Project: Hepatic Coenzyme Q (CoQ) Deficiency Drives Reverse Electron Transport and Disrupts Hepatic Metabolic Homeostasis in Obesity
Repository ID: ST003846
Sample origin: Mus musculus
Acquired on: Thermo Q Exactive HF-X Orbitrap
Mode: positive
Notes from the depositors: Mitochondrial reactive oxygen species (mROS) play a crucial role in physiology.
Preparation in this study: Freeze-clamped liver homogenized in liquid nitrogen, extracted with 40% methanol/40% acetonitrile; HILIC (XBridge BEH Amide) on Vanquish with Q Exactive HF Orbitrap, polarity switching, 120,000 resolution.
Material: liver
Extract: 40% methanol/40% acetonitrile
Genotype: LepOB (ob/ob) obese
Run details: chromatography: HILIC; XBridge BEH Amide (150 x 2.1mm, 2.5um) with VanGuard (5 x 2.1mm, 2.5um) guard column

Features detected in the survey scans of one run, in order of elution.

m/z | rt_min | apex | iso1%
278.956 | 3.33 | 2.7e4 | -
384.977 | 3.33 | 2.6e4 | -
281.952 | 3.33 | 2.5e4 | -
460.964 | 3.33 | 2.4e4 | -
199.949 | 3.33 | 1.8e4 | -
182.983 | 3.33 | 1.6e4 | -
267.886 | 3.35 | 4.4e4 | -
160.134 | 3.35 | 4.1e4 | -
130.933 | 3.35 | 1.9e4 | -
207.159 | 3.35 | 1.9e4 | -
450.844 | 3.35 | 1.8e4 | -
321.953 | 3.35 | 1.8e4 | -
318.900 | 3.35 | 1.8e4 | -
274.892 | 3.35 | 1.6e4 | -
286.943 | 3.38 | 1.1e5 | -
96.958 | 3.38 | 6.9e4 | -
183.025 | 3.38 | 2.9e4 | -
156.979 | 3.38 | 2.5e4 | -
182.026 | 3.38 | 1.9e4 | -
180.033 | 3.38 | 1.6e4 | -
263.135 | 3.40 | 4.1e4 | -
452.109 | 3.40 | 1.8e4 | -
122.981 | 3.40 | 1.6e4 | -
173.992 | 3.42 | 1.6e4 | -
430.127 | 3.45 | 1.9e5 | 22
254.137 | 3.45 | 3.9e4 | -
299.009 | 3.45 | 2.5e4 | -
314.974 | 3.45 | 1.7e4 | -
350.929 | 3.45 | 1.6e4 | -
164.007 | 3.47 | 1.3e5 | -
250.942 | 3.47 | 9.0e4 | -
232.971 | 3.47 | 7.0e4 | -
374.996 | 3.47 | 6.0e4 | -
368.979 | 3.47 | 4.7e4 | -
217.006 | 3.47 | 4.4e4 | -
332.985 | 3.47 | 3.9e4 | -
316.954 | 3.47 | 3.7e4 | -
398.989 | 3.47 | 3.0e4 | -
450.982 | 3.47 | 2.9e4 | -
228.962 | 3.47 | 2.9e4 | -
208.971 | 3.47 | 2.8e4 | -
328.002 | 3.47 | 2.7e4 | -
356.979 | 3.47 | 2.7e4 | -
405.006 | 3.47 | 2.6e4 | -
282.026 | 3.47 | 2.2e4 | -
398.957 | 3.47 | 2.1e4 | -
346.964 | 3.47 | 1.9e4 | -
96.081 | 3.47 | 1.9e4 | -
338.936 | 3.47 | 1.7e4 | -
150.977 | 3.47 | 1.7e4 | -
272.964 | 3.47 | 1.7e4 | -
350.838 | 3.47 | 1.6e4 | -
305.943 | 3.47 | 1.5e4 | -
229.000 | 3.49 | 1.3e5 | -
211.039 | 3.49 | 1.3e5 | -
138.055 | 3.49 | 1.3e5 | -
323.003 | 3.49 | 9.5e4 | -
252.016 | 3.49 | 8.6e4 | -
170.013 | 3.49 | 6.6e4 | -
156.985 | 3.49 | 6.1e4 | -
280.992 | 3.49 | 5.7e4 | -
190.961 | 3.49 | 5.1e4 | -
189.007 | 3.49 | 4.7e4 | -
280.960 | 3.49 | 4.4e4 | -
152.949 | 3.49 | 4.1e4 | -
241.000 | 3.49 | 4.0e4 | -
377.849 | 3.49 | 3.8e4 | -
188.023 | 3.49 | 3.8e4 | -
247.017 | 3.49 | 3.4e4 | -
210.005 | 3.49 | 3.2e4 | -
154.947 | 3.49 | 2.5e4 | -
225.005 | 3.49 | 2.4e4 | -
215.970 | 3.49 | 2.3e4 | -
286.975 | 3.49 | 2.1e4 | -
230.034 | 3.49 | 1.9e4 | -
186.989 | 3.49 | 1.9e4 | -
287.010 | 3.49 | 1.8e4 | -
195.012 | 3.49 | 1.6e4 | -
250.982 | 3.51 | 7.3e4 | -
322.848 | 3.51 | 6.3e4 | -
168.979 | 3.51 | 4.9e4 | -
375.851 | 3.51 | 3.1e4 | -
379.847 | 3.51 | 2.4e4 | -
352.981 | 3.51 | 2.1e4 | -
240.968 | 3.51 | 2.0e4 | -
166.087 | 3.51 | 2.0e4 | -
456.999 | 3.51 | 1.9e4 | -
234.082 | 3.51 | 1.8e4 | -
480.993 | 3.51 | 1.7e4 | -
234.951 | 3.51 | 1.5e4 | -
149.019 | 3.54 | 9.7e4 | -
324.846 | 3.54 | 8.5e4 | -
252.079 | 3.54 | 5.6e4 | -
326.844 | 3.54 | 5.0e4 | -
341.873 | 3.54 | 1.9e4 | -
326.968 | 3.54 | 1.9e4 | -
307.008 | 3.54 | 1.5e4 | -
100.113 | 3.56 | 1.7e5 | -
346.932 | 3.56 | 1.9e4 | -
179.126 | 3.56 | 1.6e4 | -
252.940 | 3.58 | 8.0e4 | -
138.993 | 3.58 | 2.7e4 | -
416.111 | 3.63 | 5.3e4 | -
304.970 | 3.63 | 2.7e4 | -
250.949 | 3.63 | 2.3e4 | -
166.052 | 3.63 | 2.2e4 | -
319.137 | 3.63 | 2.1e4 | -
834.601 | 3.63 | 1.7e4 | -
322.135 | 3.63 | 1.7e4 | -
172.989 | 3.63 | 1.6e4 | -
204.940 | 3.65 | 1.5e5 | -
182.026 | 3.65 | 2.3e4 | -
418.108 | 3.65 | 1.7e4 | -
378.961 | 3.67 | 4.2e4 | -
187.999 | 3.67 | 4.1e4 | -
112.051 | 3.67 | 3.5e4 | -
144.951 | 3.67 | 2.7e4 | -
223.009 | 3.67 | 2.1e4 | -
247.004 | 3.67 | 1.9e4 | -
212.936 | 3.67 | 1.7e4 | -
144.928 | 3.70 | 6.6e4 | -
226.988 | 3.70 | 5.7e4 | -
280.955 | 3.70 | 3.6e4 | -
384.977 | 3.70 | 2.6e4 | -
292.960 | 3.70 | 1.9e4 | -
120.967 | 3.70 | 1.9e4 | -
434.813 | 3.70 | 1.8e4 | -
351.002 | 3.70 | 1.7e4 | -
275.111 | 3.75 | 2.6e4 | -
279.942 | 3.75 | 1.6e4 | -
100.113 | 3.77 | 1.8e5 | -
249.061 | 3.77 | 3.2e4 | -
386.890 | 3.77 | 2.9e4 | -
145.014 | 3.79 | 3.0e4 | -
106.958 | 3.79 | 1.9e4 | -
460.964 | 3.79 | 1.9e4 | -
146.060 | 3.79 | 1.7e4 | -
276.181 | 3.79 | 1.6e4 | -
212.897 | 3.81 | 9.4e4 | -
242.100 | 3.81 | 8.7e4 | -
179.995 | 3.81 | 6.5e4 | -
141.984 | 3.81 | 2.2e4 | -
182.026 | 3.81 | 1.9e4 | -
268.999 | 3.83 | 1.8e5 | -
362.929 | 3.83 | 4.4e4 | -
193.132 | 3.83 | 3.4e4 | -
140.997 | 3.83 | 3.2e4 | -
392.907 | 3.83 | 2.5e4 | -
402.922 | 3.83 | 2.5e4 | -
274.892 | 3.83 | 2.0e4 | -
264.082 | 3.83 | 2.0e4 | -
202.970 | 3.83 | 1.8e4 | -
171.960 | 3.83 | 1.6e4 | -
184.972 | 3.85 | 3.2e4 | -
263.977 | 3.85 | 2.6e4 | -
176.129 | 3.88 | 5.8e4 | -
144.951 | 3.88 | 3.2e4 | -
245.060 | 3.88 | 1.8e4 | -
172.944 | 3.88 | 1.8e4 | -
231.084 | 3.88 | 1.7e4 | -
210.051 | 3.90 | 1.5e5 | -
286.037 | 3.90 | 5.8e4 | -
264.055 | 3.90 | 5.1e4 | -
103.055 | 3.90 | 5.0e4 | -
250.043 | 3.90 | 3.2e4 | -
368.040 | 3.90 | 3.0e4 | -
281.952 | 3.90 | 2.6e4 | -
244.026 | 3.90 | 2.0e4 | -
292.054 | 3.90 | 1.9e4 | -
217.047 | 3.90 | 1.9e4 | -
420.971 | 3.92 | 7.6e4 | -
145.979 | 3.92 | 7.1e4 | -
278.908 | 3.92 | 3.0e4 | -
149.060 | 3.92 | 2.8e4 | -
349.990 | 3.92 | 2.1e4 | -
177.981 | 3.92 | 2.1e4 | -
326.029 | 3.92 | 2.0e4 | -
162.969 | 3.92 | 1.9e4 | -
302.869 | 3.92 | 1.7e4 | -
339.971 | 3.92 | 1.7e4 | -
394.213 | 3.92 | 1.6e4 | -
273.921 | 3.92 | 1.5e4 | -
354.820 | 3.92 | 1.5e4 | -
277.105 | 3.95 | 1.9e5 | -
321.131 | 3.95 | 1.0e5 | -
286.943 | 3.95 | 9.3e4 | -
185.959 | 3.95 | 8.9e4 | -
162.929 | 3.95 | 8.3e4 | -
187.957 | 3.95 | 4.9e4 | -
416.111 | 3.95 | 4.5e4 | -
194.887 | 3.95 | 4.4e4 | -
320.919 | 3.95 | 4.2e4 | -
344.880 | 3.95 | 3.7e4 | -
140.033 | 3.95 | 1.8e4 | -
276.890 | 3.95 | 1.7e4 | -
409.184 | 3.95 | 1.7e4 | -
418.108 | 3.95 | 1.5e4 | -
296.957 | 3.97 | 6.1e4 | -
267.885 | 3.97 | 5.2e4 | -
326.935 | 3.97 | 5.1e4 | -
350.897 | 3.97 | 3.6e4 | -
147.978 | 3.97 | 3.5e4 | -
189.011 | 3.97 | 3.0e4 | -
152.057 | 3.97 | 2.2e4 | -
520.333 | 3.97 | 1.7e4 | -
199.949 | 3.97 | 1.6e4 | -
380.956 | 3.99 | 2.4e4 | -
182.026 | 3.99 | 2.1e4 | -
204.058 | 3.99 | 1.8e4 | -
268.894 | 4.01 | 8.3e4 | -
189.053 | 4.01 | 6.9e4 | -
144.951 | 4.01 | 2.7e4 | -
426.883 | 4.01 | 2.4e4 | -
233.079 | 4.04 | 1.8e5 | -
302.974 | 4.04 | 1.4e5 | -
202.922 | 4.04 | 1.3e5 | -
244.932 | 4.04 | 1.2e5 | -
310.904 | 4.04 | 6.3e4 | -
187.012 | 4.04 | 5.5e4 | -
368.946 | 4.04 | 4.5e4 | -
222.893 | 4.04 | 3.9e4 | -
374.858 | 4.04 | 3.2e4 | -
334.866 | 4.04 | 2.8e4 | -
416.869 | 4.04 | 2.4e4 | -
408.939 | 4.04 | 1.7e4 | -
298.937 | 4.04 | 1.5e4 | -
321.953 | 4.04 | 1.5e4 | -
100.113 | 4.06 | 1.8e5 | -
269.021 | 4.06 | 5.7e4 | -
265.887 | 4.06 | 5.5e4 | -
166.073 | 4.06 | 4.4e4 | -
271.019 | 4.06 | 2.6e4 | -
280.926 | 4.06 | 2.1e4 | -
188.054 | 4.08 | 1.7e5 | 7
139.050 | 4.08 | 2.6e4 | -
215.126 | 4.08 | 2.1e4 | -
270.063 | 4.10 | 3.6e4 | -
374.048 | 4.10 | 2.8e4 | -
204.028 | 4.10 | 2.7e4 | -
248.081 | 4.10 | 2.6e4 | -
282.030 | 4.10 | 2.1e4 | -
255.035 | 4.10 | 1.8e4 | -
171.113 | 4.10 | 1.7e4 | -
230.070 | 4.13 | 9.6e4 | -
202.119 | 4.13 | 9.2e4 | -
334.055 | 4.13 | 6.9e4 | -
216.058 | 4.13 | 6.5e4 | -
252.052 | 4.13 | 6.1e4 | -
292.044 | 4.13 | 5.0e4 | -
258.069 | 4.13 | 4.7e4 | -
253.037 | 4.13 | 3.9e4 | -
271.097 | 4.13 | 3.7e4 | -
293.078 | 4.13 | 3.7e4 | -
316.006 | 4.13 | 3.6e4 | -
252.102 | 4.13 | 3.0e4 | -
248.043 | 4.13 | 2.4e4 | -
210.041 | 4.13 | 2.4e4 | -
276.013 | 4.13 | 2.3e4 | -
250.034 | 4.13 | 1.9e4 | -
182.026 | 4.13 | 1.9e4 | -
356.818 | 4.13 | 1.9e4 | -
322.023 | 4.13 | 1.8e4 | -
251.068 | 4.13 | 1.8e4 | -
387.994 | 4.13 | 1.7e4 | -
416.058 | 4.13 | 1.6e4 | -
171.993 | 4.15 | 3.1e4 | -
358.016 | 4.15 | 2.7e4 | -
381.978 | 4.15 | 2.5e4 | -
281.090 | 4.15 | 1.7e4 | -
398.009 | 4.15 | 1.6e4 | -
192.888 | 4.20 | 5.5e4 | -
140.038 | 4.20 | 4.6e4 | -
171.077 | 4.22 | 4.9e4 | -
250.892 | 4.22 | 2.0e4 | -
217.164 | 4.22 | 1.8e4 | -
210.899 | 4.24 | 1.1e5 | -
308.886 | 4.24 | 2.7e4 | -
275.945 | 4.24 | 1.9e4 | -
440.830 | 4.24 | 1.6e4 | -
158.118 | 4.26 | 1.4e5 | -
212.103 | 4.26 | 1.2e5 | -
183.044 | 4.26 | 6.9e4 | -
358.368 | 4.26 | 5.0e4 | -
372.319 | 4.26 | 3.1e4 | -
144.064 | 4.26 | 2.9e4 | -
392.288 | 4.26 | 2.8e4 | -
318.900 | 4.26 | 2.7e4 | -
402.883 | 4.26 | 2.4e4 | -
117.103 | 4.26 | 2.0e4 | -
296.919 | 4.26 | 1.9e4 | -
351.100 | 4.26 | 1.7e4 | -
260.054 | 4.26 | 1.5e4 | -
271.591 | 4.29 | 1.7e5 | -
542.175 | 4.29 | 1.6e5 | -
168.946 | 4.29 | 1.2e5 | -
152.071 | 4.29 | 9.8e4 | -
228.098 | 4.29 | 9.4e4 | -
244.080 | 4.29 | 9.3e4 | -
274.911 | 4.29 | 8.6e4 | -
192.102 | 4.29 | 6.5e4 | -
301.141 | 4.29 | 6.0e4 | 19
335.126 | 4.29 | 5.9e4 | 25
330.137 | 4.29 | 4.2e4 | -
340.883 | 4.29 | 3.8e4 | -
163.076 | 4.29 | 3.4e4 | -
420.332 | 4.29 | 2.7e4 | -
128.071 | 4.29 | 2.6e4 | -
136.074 | 4.29 | 2.4e4 | -
196.155 | 4.29 | 2.1e4 | -
705.583 | 4.29 | 2.1e4 | -
261.110 | 4.29 | 2.1e4 | -
276.196 | 4.29 | 2.0e4 | -
157.084 | 4.29 | 1.9e4 | -
178.142 | 4.29 | 1.9e4 | -
293.103 | 4.29 | 1.9e4 | -
316.189 | 4.29 | 1.8e4 | -
371.164 | 4.29 | 1.7e4 | -
106.087 | 4.29 | 1.6e4 | -
205.086 | 4.31 | 1.4e5 | -
219.098 | 4.31 | 1.1e5 | -
429.133 | 4.31 | 1.0e5 | -
241.080 | 4.31 | 8.6e4 | -
222.113 | 4.31 | 8.1e4 | -
107.071 | 4.31 | 7.7e4 | -
313.144 | 4.31 | 7.4e4 | -
393.298 | 4.31 | 6.6e4 | 24
169.059 | 4.31 | 6.2e4 | -
165.139 | 4.31 | 5.6e4 | -
413.267 | 4.31 | 5.4e4 | -
191.155 | 4.31 | 4.9e4 | -
214.033 | 4.31 | 4.5e4 | -
300.127 | 4.31 | 3.9e4 | -
194.079 | 4.31 | 3.8e4 | -
189.074 | 4.31 | 3.8e4 | -
172.097 | 4.31 | 3.3e4 | -
155.071 | 4.31 | 2.3e4 | -
171.138 | 4.31 | 2.2e4 | -
232.043 | 4.31 | 2.1e4 | -
164.991 | 4.31 | 2.0e4 | -
243.134 | 4.31 | 1.9e4 | -
337.143 | 4.31 | 1.9e4 | -
157.134 | 4.31 | 1.9e4 | -
381.298 | 4.31 | 1.8e4 | -
229.051 | 4.31 | 1.7e4 | -
700.628 | 4.31 | 1.7e4 | -
324.148 | 4.31 | 1.6e4 | -
371.316 | 4.33 | 1.0e5 | -
265.116 | 4.33 | 9.3e4 | -
104.071 | 4.33 | 7.7e4 | -
162.993 | 4.33 | 4.4e4 | -
278.066 | 4.33 | 4.3e4 | -
289.072 | 4.33 | 3.1e4 | -
197.165 | 4.33 | 2.9e4 | -
130.967 | 4.33 | 2.8e4 | -
239.002 | 4.33 | 2.7e4 | -
281.049 | 4.33 | 2.7e4 | -
163.123 | 4.33 | 2.6e4 | -
136.062 | 4.33 | 2.4e4 | -
277.072 | 4.33 | 2.1e4 | -
287.093 | 4.33 | 2.1e4 | -
180.102 | 4.33 | 1.9e4 | -
206.118 | 4.33 | 1.9e4 | -
180.150 | 4.33 | 1.8e4 | -
263.056 | 4.33 | 1.7e4 | -
165.103 | 4.33 | 1.6e4 | -
239.217 | 4.33 | 1.6e4 | -
156.139 | 4.33 | 1.5e4 | -
157.061 | 4.36 | 1.5e5 | -
359.125 | 4.36 | 1.4e5 | -
209.979 | 4.36 | 1.1e5 | -
391.285 | 4.36 | 1.0e5 | -
240.056 | 4.36 | 8.3e4 | -
189.031 | 4.36 | 7.7e4 | -
430.162 | 4.36 | 7.2e4 | -
288.088 | 4.36 | 6.7e4 | -
386.125 | 4.36 | 5.8e4 | -
158.154 | 4.36 | 5.4e4 | -
95.061 | 4.36 | 4.6e4 | -
227.036 | 4.36 | 3.7e4 | -
343.004 | 4.36 | 3.4e4 | -
231.084 | 4.36 | 2.9e4 | -
285.180 | 4.36 | 2.4e4 | -
457.162 | 4.36 | 2.4e4 | -
330.098 | 4.36 | 2.2e4 | -
196.181 | 4.36 | 2.1e4 | -
111.056 | 4.36 | 2.1e4 | -
375.099 | 4.36 | 1.9e4 | -
261.077 | 4.36 | 1.9e4 | -
416.111 | 4.36 | 1.7e4 | -
81.045 | 4.36 | 1.6e4 | -
274.942 | 4.38 | 1.5e5 | -
167.049 | 4.38 | 1.5e5 | -
276.940 | 4.38 | 1.5e5 | -
240.109 | 4.38 | 9.6e4 | -
244.014 | 4.38 | 8.4e4 | -
817.042 | 4.38 | 3.8e4 | -
278.938 | 4.38 | 3.1e4 | -
202.988 | 4.38 | 3.0e4 | -
246.013 | 4.38 | 2.7e4 | -
134.097 | 4.38 | 2.5e4 | -
